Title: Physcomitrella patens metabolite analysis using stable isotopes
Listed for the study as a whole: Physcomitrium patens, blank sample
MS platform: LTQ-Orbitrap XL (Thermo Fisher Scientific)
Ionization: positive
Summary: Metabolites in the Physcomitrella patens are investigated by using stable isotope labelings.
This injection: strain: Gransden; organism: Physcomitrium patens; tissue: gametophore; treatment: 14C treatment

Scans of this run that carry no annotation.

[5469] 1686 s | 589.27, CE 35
557.24 (100), 571.16 (2)

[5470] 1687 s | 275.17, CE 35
85.09 (3), 126.44 (3), 127.08 (6), 130.05 (6), 131.02 (30), 148.11 (19), 149.05 (100), 257.00 (21)

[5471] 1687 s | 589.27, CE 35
557.21 (15), 558.27 (100), 572.25 (3)

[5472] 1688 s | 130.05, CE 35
74.02 (3), 84.00 (100), 85.98 (2), 102.09 (3), 112.08 (2)

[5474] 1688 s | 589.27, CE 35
557.27 (100), 558.22 (45), 571.20 (2)

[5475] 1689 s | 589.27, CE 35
557.50 (26), 558.29 (100), 572.26 (2)

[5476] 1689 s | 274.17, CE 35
84.09 (2), 102.16 (3), 114.12 (4), 115.09 (3), 126.91 (10), 130.05 (33), 148.06 (100), 196.13 (5), 255.95 (20), 256.99 (5)

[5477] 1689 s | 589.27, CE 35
559.21 (100), 573.11 (6)

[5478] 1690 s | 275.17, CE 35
114.26 (3), 115.17 (4), 126.88 (10), 130.02 (5), 131.13 (31), 148.09 (13), 149.06 (100), 197.16 (2), 215.16 (2), 229.05 (3), 239.27 (3), 257.04 (26), 265.88 (4)

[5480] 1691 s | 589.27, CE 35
557.25 (100), 558.27 (44), 570.23 (2), 571.31 (3)

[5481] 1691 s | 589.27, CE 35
558.22 (100), 572.13 (4)

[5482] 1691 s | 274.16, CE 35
84.08 (4), 102.14 (4), 114.14 (6), 115.09 (5), 127.08 (10), 130.00 (30), 148.05 (100), 196.17 (8), 256.06 (19), 257.08 (7)

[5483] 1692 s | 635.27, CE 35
454.31 (2), 472.18 (11), 480.12 (4), 498.14 (12), 589.16 (5), 606.79 (2), 607.43 (8), 617.17 (100), 625.96 (7)

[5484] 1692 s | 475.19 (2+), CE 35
251.06 (28), 252.06 (17), 253.14 (9), 429.21 (2), 438.17 (2), 439.11 (2), 456.25 (14), 457.17 (19), 465.55 (3), 695.67 (2), 696.37 (35), 697.30 (64), 698.32 (100), 699.40 (34)

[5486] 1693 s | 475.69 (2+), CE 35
251.15 (90), 252.12 (53), 253.06 (24), 254.17 (6), 440.16 (2), 456.27 (10), 457.27 (8), 458.23 (10), 696.28 (39), 697.32 (88), 698.36 (100), 699.30 (83), 700.28 (49), 701.33 (18)

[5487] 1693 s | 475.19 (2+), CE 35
251.10 (24), 252.14 (20), 253.15 (6), 410.53 (2), 429.18 (2), 439.41 (3), 456.17 (16), 457.25 (18), 696.51 (33), 697.33 (54), 698.27 (100), 699.33 (31)

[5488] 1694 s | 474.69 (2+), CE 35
251.09 (29), 252.07 (14), 438.19 (5), 456.22 (36), 457.23 (3), 465.14 (2), 696.33 (52), 697.28 (100), 698.38 (40)

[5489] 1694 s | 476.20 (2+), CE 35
251.06 (24), 252.04 (24), 253.07 (10), 254.24 (4), 310.26 (2), 411.72 (2), 440.22 (8), 457.24 (14), 458.18 (29), 459.17 (3), 696.35 (5), 697.34 (14), 698.33 (44), 699.31 (81), 700.27 (100), 701.29 (22)

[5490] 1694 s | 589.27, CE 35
557.24 (100), 570.62 (2), 571.31 (12)

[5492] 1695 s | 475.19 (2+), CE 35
251.05 (96), 252.03 (52), 253.22 (18), 254.19 (4), 440.34 (3), 455.40 (8), 456.32 (11), 457.23 (12), 458.26 (5), 696.26 (68), 697.34 (100), 698.29 (86), 699.30 (70), 700.29 (33), 701.29 (2)

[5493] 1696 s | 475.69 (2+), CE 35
251.09 (26), 252.13 (22), 253.12 (10), 254.35 (3), 439.25 (5), 457.19 (23), 458.20 (4), 466.39 (4), 696.56 (15), 697.52 (42), 698.32 (61), 699.34 (100), 700.35 (24)

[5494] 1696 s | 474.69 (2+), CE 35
251.10 (30), 252.08 (20), 253.08 (2), 438.12 (5), 456.27 (38), 457.26 (3), 465.20 (4), 695.60 (3), 696.26 (50), 697.29 (100), 698.34 (44)

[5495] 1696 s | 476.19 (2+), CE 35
251.05 (25), 252.10 (26), 253.14 (14), 254.07 (6), 255.14 (2), 439.84 (3), 440.45 (8), 456.70 (4), 457.36 (14), 458.21 (30), 459.16 (4), 466.45 (4), 467.34 (3), 696.35 (3), 697.29 (14), 698.30 (43), 699.30 (95), 700.33 (100), 701.41 (31)

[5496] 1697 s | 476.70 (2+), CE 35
251.02 (29), 252.12 (27), 253.18 (16), 254.08 (6), 301.22 (3), 311.09 (2), 329.19 (3), 376.79 (2), 412.74 (3), 430.28 (2), 432.36 (3), 440.28 (16), 441.34 (3), 458.18 (70), 459.26 (11), 467.64 (3), 697.31 (3), 698.31 (21), 699.33 (52), 700.33 (100), 701.34 (96), 702.40 (29)

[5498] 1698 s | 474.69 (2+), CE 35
225.22 (2), 251.13 (83), 252.07 (40), 253.07 (12), 308.40 (3), 411.34 (3), 428.13 (2), 429.19 (3), 437.20 (4), 438.24 (5), 439.22 (3), 455.13 (22), 456.22 (26), 457.26 (17), 458.20 (2), 464.77 (4), 696.27 (82), 697.34 (100), 698.36 (77), 699.28 (42), 700.40 (4)

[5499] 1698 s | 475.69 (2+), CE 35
251.07 (28), 252.08 (22), 253.18 (10), 254.22 (3), 410.48 (2), 430.15 (2), 439.44 (3), 457.23 (36), 458.21 (7), 466.03 (2), 696.37 (8), 697.45 (36), 698.33 (65), 699.26 (100), 700.33 (35)

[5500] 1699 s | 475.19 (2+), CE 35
251.03 (25), 252.11 (16), 253.12 (5), 429.19 (3), 439.30 (4), 456.19 (16), 457.28 (28), 465.65 (3), 466.59 (2), 696.34 (16), 697.33 (50), 698.28 (100), 699.32 (33)

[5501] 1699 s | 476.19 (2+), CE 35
251.10 (28), 252.14 (27), 253.21 (12), 254.20 (4), 327.09 (2), 328.51 (3), 329.38 (2), 353.16 (3), 376.32 (2), 413.01 (3), 430.11 (3), 439.66 (6), 440.37 (14), 448.14 (2), 457.21 (28), 458.19 (52), 459.19 (6), 466.88 (4), 696.34 (4), 697.39 (16), 698.30 (33), 699.34 (89), 700.36 (100), 701.35 (30)

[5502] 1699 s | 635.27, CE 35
398.12 (2), 412.24 (3), 472.29 (10), 480.31 (6), 498.26 (13), 589.22 (4), 599.29 (2), 607.41 (9), 617.20 (100), 626.06 (9)

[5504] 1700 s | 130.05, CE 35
74.10 (4), 83.95 (100), 85.02 (27), 101.11 (3), 102.13 (4), 110.05 (7), 111.07 (10), 112.07 (4), 118.88 (4)

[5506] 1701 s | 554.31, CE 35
229.17 (2), 230.06 (2), 231.02 (2), 355.19 (10), 356.32 (60), 357.28 (74), 483.09 (5), 491.62 (3), 501.13 (100), 508.16 (3), 510.17 (5), 518.64 (11), 519.41 (15), 522.17 (3), 532.31 (2), 536.20 (25), 537.30 (3), 544.69 (3), 545.42 (3)

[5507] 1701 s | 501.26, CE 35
155.18 (5), 156.15 (4), 228.22 (7), 229.30 (5), 231.34 (7), 252.80 (4), 271.01 (6), 272.32 (4), 293.24 (7), 299.37 (5), 300.26 (11), 301.26 (6), 310.29 (4), 311.30 (4), 328.27 (7), 329.17 (7), 338.02 (4), 339.39 (7), 355.35 (8), 356.26 (27), 357.30 (30), 371.34 (5), 372.31 (6), 373.25 (6), 402.34 (4), 403.21 (4), 423.22 (4), 426.41 (11), 427.30 (16), 441.41 (4), 447.13 (5), 455.24 (4), 465.10 (18), 482.42 (23), 483.25 (100), 491.64 (4)

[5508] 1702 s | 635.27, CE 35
398.42 (2), 412.25 (7), 454.08 (2), 468.10 (4), 472.23 (13), 480.33 (5), 498.22 (13), 589.28 (3), 599.18 (3), 607.17 (10), 617.18 (100), 626.05 (12)

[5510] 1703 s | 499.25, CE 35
228.13 (7), 229.16 (8), 230.17 (10), 231.17 (6), 271.14 (6), 272.11 (6), 300.22 (12), 301.19 (10), 310.25 (8), 328.21 (9), 338.20 (9), 339.23 (10), 354.31 (7), 355.38 (21), 356.27 (40), 357.30 (26), 358.30 (10), 372.18 (8), 373.24 (6), 374.34 (8), 401.21 (8), 402.36 (27), 403.36 (18), 423.27 (7), 426.27 (13), 427.20 (13), 428.31 (6), 447.17 (6), 455.23 (6), 464.23 (15), 465.22 (16), 466.23 (7), 470.17 (10), 482.21 (83), 483.27 (100), 484.24 (38)

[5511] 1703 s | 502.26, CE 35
155.03 (3), 228.27 (3), 229.26 (4), 230.23 (6), 231.18 (4), 272.16 (5), 273.11 (3), 294.25 (3), 299.25 (3), 300.23 (7), 301.21 (8), 311.30 (3), 327.24 (3), 328.21 (5), 329.21 (4), 339.28 (4), 354.98 (6), 356.23 (12), 357.22 (27), 358.20 (13), 371.07 (3), 373.21 (5), 374.29 (4), 403.26 (7), 404.25 (2), 424.35 (3), 427.21 (12), 428.35 (9), 448.23 (5), 456.55 (5), 465.57 (5), 466.19 (18), 470.16 (18), 483.26 (20), 484.20 (100), 493.01 (7)

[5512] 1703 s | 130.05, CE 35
74.13 (3), 83.98 (100), 102.11 (3), 112.08 (3)

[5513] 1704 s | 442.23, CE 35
143.09 (5), 176.94 (13), 195.08 (6), 201.12 (13), 213.19 (2), 219.08 (3), 229.06 (3), 231.00 (15), 247.01 (26), 248.92 (78), 264.92 (6), 266.14 (2), 266.82 (3), 275.15 (19), 275.91 (44), 281.23 (4), 292.72 (4), 294.02 (19), 295.34 (3), 298.53 (3), 299.14 (12), 304.73 (9), 310.77 (5), 316.97 (31), 332.93 (13), 334.90 (10), 350.19 (21), 351.03 (100), 354.00 (25), 368.16 (18), 368.99 (59), 406.71 (6), 423.12 (4), 424.24 (34), 425.10 (5), 432.88 (4)

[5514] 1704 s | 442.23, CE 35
176.95 (9), 196.18 (3), 201.06 (4), 202.16 (10), 231.13 (6), 232.00 (9), 247.16 (7), 248.10 (22), 249.17 (24), 250.04 (51), 266.10 (4), 267.61 (4), 275.41 (7), 276.27 (23), 277.03 (27), 282.18 (4), 294.08 (5), 295.03 (10), 300.05 (9), 305.68 (6), 311.87 (4), 316.73 (9), 317.84 (27), 333.91 (10), 335.09 (4), 336.09 (6), 350.74 (18), 351.87 (100), 354.13 (4), 355.12 (15), 368.89 (20), 369.86 (45), 424.45 (11), 425.28 (23), 425.91 (7), 433.83 (4)

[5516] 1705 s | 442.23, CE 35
142.98 (5), 176.51 (9), 177.14 (6), 195.01 (6), 201.05 (9), 231.21 (10), 247.12 (18), 248.23 (16), 248.95 (66), 250.06 (20), 266.25 (6), 275.15 (13), 275.94 (43), 276.88 (13), 293.00 (6), 294.07 (16), 295.18 (5), 298.91 (8), 304.76 (7), 316.87 (30), 318.06 (10), 332.94 (6), 334.18 (7), 335.08 (12), 350.24 (15), 350.91 (100), 351.91 (29), 354.07 (15), 367.76 (5), 368.86 (64), 369.94 (17), 406.94 (5), 423.03 (14), 424.23 (26), 424.91 (9), 425.57 (8)

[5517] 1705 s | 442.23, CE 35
176.82 (11), 195.08 (4), 196.16 (5), 201.02 (4), 202.04 (12), 231.37 (5), 232.15 (10), 247.10 (7), 248.10 (27), 249.19 (35), 250.12 (65), 265.99 (4), 275.24 (4), 276.17 (26), 277.00 (36), 294.13 (7), 295.07 (12), 300.12 (8), 304.76 (6), 305.79 (8), 311.94 (4), 317.32 (16), 317.97 (31), 334.07 (10), 335.88 (10), 351.04 (45), 351.94 (100), 353.98 (4), 355.17 (19), 368.55 (11), 369.20 (15), 369.86 (60), 407.10 (4), 407.89 (4), 424.27 (9), 425.48 (31)
